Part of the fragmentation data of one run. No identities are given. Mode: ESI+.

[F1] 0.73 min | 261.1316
m/z	height
152.0852	4
168.9707	6
182.9794	4
186.9814	11
191.0523	5
198.1411	5
199.0970	7
209.0468	6
214.0518	5
220.0215	5
231.0542	8
232.0521	8
235.0920	5
239.9339	5
261.1328	100

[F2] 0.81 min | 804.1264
m/z	height
181.0601	4
181.0828	9
183.0981	100
184.1042	20
185.1091	13
235.0884	6
299.1058	5
305.1423	6
394.0423	7
396.0295	6
447.0330	5
464.8548	5
482.9578	11
507.2289	6
574.9449	6
609.3251	5
623.0289	6
628.7780	6
643.9709	5
644.0101	14
644.0604	5
662.9593	5
676.7835	5
677.9691	7
680.8633	7
692.0142	5
711.5980	5
725.5092	6

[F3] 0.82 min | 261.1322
m/z	height
125.0950	8
186.1041	3
193.0636	5
207.1370	3
215.0750	5
227.1589	4
237.0616	3
238.9547	3
243.0551	4
255.9595	3
261.1333	100

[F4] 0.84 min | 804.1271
m/z	height
183.0999	100
183.1500	6
184.1041	21
201.1142	6
203.0911	4
216.9122	4
315.0000	3
341.0167	3
391.0683	3
430.0433	3
439.0022	4
479.9840	7
487.4601	5
488.7722	5
489.2636	4
498.6956	4
503.1812	4
504.0363	4
518.9303	4
563.4837	5
575.9608	4
587.9958	3
632.8986	5
643.1385	4
643.9618	4
644.0081	14
674.5233	4
711.9638	4

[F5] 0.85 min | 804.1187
m/z	height
181.0808	11
181.1115	4
183.0996	100
184.1030	12
185.0714	3
290.9626	4
298.9305	3
327.9654	3
355.0997	3
428.9852	3
442.9611	4
463.9741	3
476.9406	4
479.0469	5
491.0298	3
527.7377	4
536.9660	3
562.4669	5
593.7179	3
603.0852	4
606.6928	3
611.3723	3
616.9036	4
630.0494	3
644.0121	12
644.0627	3
645.0056	6
702.8741	3

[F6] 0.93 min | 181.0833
m/z	height
108.9565	5
120.9770	5
132.9378	4
135.1181	4
141.9604	6
147.9671	4
153.0894	5
157.9724	5
159.9709	5
160.0191	6
160.0360	6
163.0715	7
173.0887	6
178.9880	5
181.0856	100

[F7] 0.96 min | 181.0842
m/z	height
97.0403	6
122.0293	4
134.0307	8
138.0687	5
148.9555	6
156.9515	5
159.9716	11
162.0220	6
165.0931	16
173.0525	8
181.0864	100

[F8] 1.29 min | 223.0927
m/z	height
93.0321	6
154.9389	8
180.9469	9
186.1110	7
189.1205	5
207.0835	6
223.0961	100

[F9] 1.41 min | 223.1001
m/z	height
102.0084	56
110.0202	62
137.1371	76
154.9463	100
164.9211	56
172.9522	62
195.0234	50
201.0061	62
207.1383	59
213.9773	65

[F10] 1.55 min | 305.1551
m/z	height
137.0577	13
165.0526	6
226.9839	4
230.8759	7
233.0414	11
259.0227	7
263.0319	5
270.1698	6
273.0776	6
305.1590	100

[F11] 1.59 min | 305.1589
m/z	height
86.9593	4
113.0714	7
137.0610	8
153.0692	5
163.9118	3
189.0477	12
196.0898	5
219.0100	4
228.9553	4
246.9661	6
260.0380	3
260.8691	6
267.0002	3
267.1201	3
273.0993	4
275.0831	4
303.2364	4
305.1573	100

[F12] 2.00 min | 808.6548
m/z	height
159.0000	8
185.0511	9
185.0783	41
189.0078	9
193.0505	11
208.0530	11
232.0540	10
259.0659	9
268.0724	15
280.0255	11
281.1030	13
282.0462	9
324.0699	8
351.1053	10
356.0279	10
375.1578	8
379.0758	9
453.1371	9
498.1499	100
498.6554	45
499.1451	18
501.1519	17
517.1129	10
535.1367	24
557.5520	10
627.5790	12
669.1201	9
745.6212	10

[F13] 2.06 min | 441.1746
m/z	height
181.0462	5
181.0953	6
184.0660	4
185.0418	14
191.0616	6
202.0446	8
207.0202	5
210.9899	6
214.9541	6
233.1145	7
242.1720	8
260.0818	5
267.3268	7
268.0544	4
268.9448	8
271.0834	9
289.1030	4
312.1828	8
318.0519	8
334.9519	7
355.0529	7
363.1376	6
387.8229	6
421.1956	10
421.2304	5
423.2044	5
439.1891	6
441.1717	100

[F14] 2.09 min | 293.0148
m/z	height
139.0334	8
174.9849	7
184.0596	9
189.0086	8
203.0637	8
227.1346	8
235.1665	7
236.0733	7
238.0519	10
242.1553	11
244.8785	5
253.0376	8
271.0323	11
274.0363	5
276.8740	7
280.9161	6
291.1180	11
291.1578	8
293.0154	100

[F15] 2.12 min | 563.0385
m/z	height
97.0267	8
167.0734	5
177.0572	4
202.0932	6
250.0046	4
266.1239	5
270.0022	4
271.0333	7
291.1523	4
293.0151	100
293.1055	6
294.0151	29
295.0135	15
306.1106	4
339.1127	6
344.9997	4
353.0976	4
385.1712	4
386.1641	5
418.0229	5
421.9729	4
446.6540	5
459.6616	4
471.0281	6
488.2082	4
506.0270	4
517.1797	4
545.2764	6

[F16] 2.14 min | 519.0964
m/z	height
156.0122	12
175.0593	11
177.0027	8
213.1195	9
229.9939	11
232.0776	7
247.0802	7
247.1010	8
249.0709	20
271.0270	10
291.1197	7
293.0116	100
294.0060	11
295.0054	17
303.1151	8
311.0284	11
341.0213	8
348.0836	10
376.1081	12
407.1786	10
412.0272	7
415.7168	14
432.9393	8
486.8983	7
489.0622	7
496.0835	8
503.2649	8
509.0426	8

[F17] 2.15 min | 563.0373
m/z	height
95.0812	3
157.0105	3
167.0716	3
202.0580	2
204.8550	2
233.0676	2
261.0604	3
270.9858	2
271.0328	3
273.0229	3
278.2906	2
279.1178	2
293.0146	100
294.0170	19
295.0096	17
295.1269	4
295.1504	5
311.0258	8
351.9651	2
374.9934	5
401.1585	2
425.1572	2
472.0574	3
475.0875	2
528.1108	2
546.2205	2

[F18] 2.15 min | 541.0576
m/z	height
139.0520	3
151.0377	4
156.0124	33
157.0157	8
158.0042	3
177.9759	4
207.1313	4
228.9585	4
264.9237	3
269.1396	13
271.0311	100
271.1297	8
272.0347	17
273.0269	9
282.1403	6
283.1113	4
283.1549	4
286.0027	4
293.0178	4
315.9636	4
349.0827	6
363.0154	7
376.2478	4
387.0173	3
425.0111	4
425.3745	5
432.0573	4
539.1772	6

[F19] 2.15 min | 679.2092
m/z	height
119.0934	4
167.0726	4
213.0736	6
272.0360	7
287.1181	5
291.1646	7
295.1636	7
299.2221	4
308.0729	4
345.0116	5
363.0094	6
409.1836	100
410.1854	21
411.1897	7
416.0642	5
423.9945	4
425.1562	6
428.9925	5
434.0059	10
450.0218	4
476.0041	5
517.0283	5
536.3652	4
544.1055	6
558.7071	5
597.0309	4
597.9977	5
620.0267	5

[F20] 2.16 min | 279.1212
m/z	height
98.9733	9
112.0846	6
123.0800	6
164.9877	9
177.0081	6
181.1209	5
189.9919	6
201.0413	6
208.0822	8
232.0712	8
233.0466	5
239.0414	6
239.1449	5
251.0938	7
266.0379	11
269.0681	6
279.1219	100

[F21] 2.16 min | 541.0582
m/z	height
137.0554	2
156.0117	41
157.0140	6
157.0564	3
158.0019	4
268.1233	2
269.1363	6
270.1577	3
271.0305	100
272.0332	17
273.0287	5
279.1154	2
282.1434	3
283.1561	5
287.0758	2
293.0971	2
326.9323	3
346.9920	2
372.2194	2
406.0836	3
443.2159	2
444.9967	2
447.0423	4
462.1786	2
462.9346	2
478.1231	2
479.0730	3
493.1351	3

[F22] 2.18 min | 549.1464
m/z	height
124.0417	3
155.0321	3
183.1197	3
197.1326	3
219.1376	3
243.1420	3
271.0343	5
273.0345	4
279.0485	3
279.1206	100
280.1262	27
281.0956	3
281.1278	11
282.8417	3
283.1416	8
291.1233	4
293.0161	9
301.0149	3
345.0298	3
381.9664	4
395.1050	3
435.4898	3
440.0540	3
445.1217	6
467.0216	3
473.2835	3
494.0741	4
511.5782	4

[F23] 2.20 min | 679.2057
m/z	height
141.0938	4
183.1223	4
207.1142	5
213.1288	4
271.0326	16
293.0103	6
348.0904	14
362.0144	6
364.0260	4
369.2224	5
406.0605	5
409.1807	100
410.1845	17
447.0450	5
461.1142	5
467.9728	8
469.5379	5
479.4296	6
530.4016	6
530.6948	4
547.0020	4
562.3397	6
579.0114	5
596.5754	5
596.9804	4
611.6461	6
641.0010	5
671.9045	6

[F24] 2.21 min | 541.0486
m/z	height
82.0359	6
112.9946	6
151.0413	5
151.0856	8
156.0110	28
157.0120	9
158.0075	11
188.9853	5
211.0280	7
234.0740	4
267.1605	6
271.0338	100
272.0352	10
273.0365	7
274.1776	4
275.0779	5
283.0670	5
283.1526	7
298.1131	5
311.1362	5
351.0787	7
358.1711	5
373.1551	5
406.1618	5
451.0349	6
492.9498	4
505.7563	5
539.1836	9

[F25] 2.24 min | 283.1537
m/z	height
89.0620	6
107.0443	5
115.0557	6
121.0696	9
122.9733	8
123.0768	13
125.0614	7
139.0052	6
149.1028	8
170.9989	5
173.1042	7
189.0884	5
203.1782	11
216.0716	5
235.0137	6
240.1142	6
249.9360	6
264.1689	5
266.1255	6
267.1219	8
268.0777	7
281.1292	10
283.1501	100

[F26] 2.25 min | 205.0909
m/z	height
110.9790	11
123.0822	8
126.0470	10
139.0516	16
159.9677	10
162.9916	6
163.0265	7
170.9635	11
182.1227	11
183.0764	22
194.0191	6
203.0608	7
205.0913	100

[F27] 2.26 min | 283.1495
m/z	height
97.0269	9
109.0634	7
137.0591	13
140.9165	6
145.1008	5
155.1087	7
175.1037	9
177.0423	9
204.1395	8
213.0693	10
232.9996	5
243.2514	9
265.1399	13
274.1031	8
277.0411	7
281.1762	6
283.1522	100

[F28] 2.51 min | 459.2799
m/z	height
87.0453	13
88.9606	4
89.0600	100
131.0709	6
133.0852	87
148.0905	4
159.0621	4
175.0291	5
175.0942	7
177.1130	56
178.0604	5
184.0070	4
219.1266	9
221.1400	23
265.1651	17
309.1941	6
309.9920	4
317.1492	4
344.9615	5
348.0746	4
361.0201	4
371.2359	13
376.3484	6
397.2509	4
415.2077	4
415.2521	16
416.2545	6
459.2820	92

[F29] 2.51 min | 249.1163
m/z	height
129.0736	4
139.0335	7
141.0464	4
144.0582	5
161.0677	5
161.0967	10
163.0238	5
175.0731	7
179.0640	7
181.0414	4
183.0792	12
189.0010	6
189.0440	9
196.9942	4
204.0711	4
205.0776	4
207.0529	9
215.0754	5
216.0771	5
218.0969	8
220.9379	4
221.0819	4
225.0652	4
227.1345	10
231.0935	5
231.1434	4
233.0193	4
249.1187	100

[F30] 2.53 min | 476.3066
m/z	height
83.0208	7
89.0596	6
90.0558	8
133.0871	51
149.1028	9
177.1141	50
181.0665	6
193.0495	7
200.0350	8
204.0748	6
221.1379	9
227.0821	7
239.1388	7
250.1138	7
260.9618	6
297.0550	6
308.0998	8
309.1924	8
319.0716	7
327.2029	8
353.2157	10
381.0196	8
382.0943	8
385.1649	8
415.2638	7
459.2841	100
460.2848	29
476.3105	52
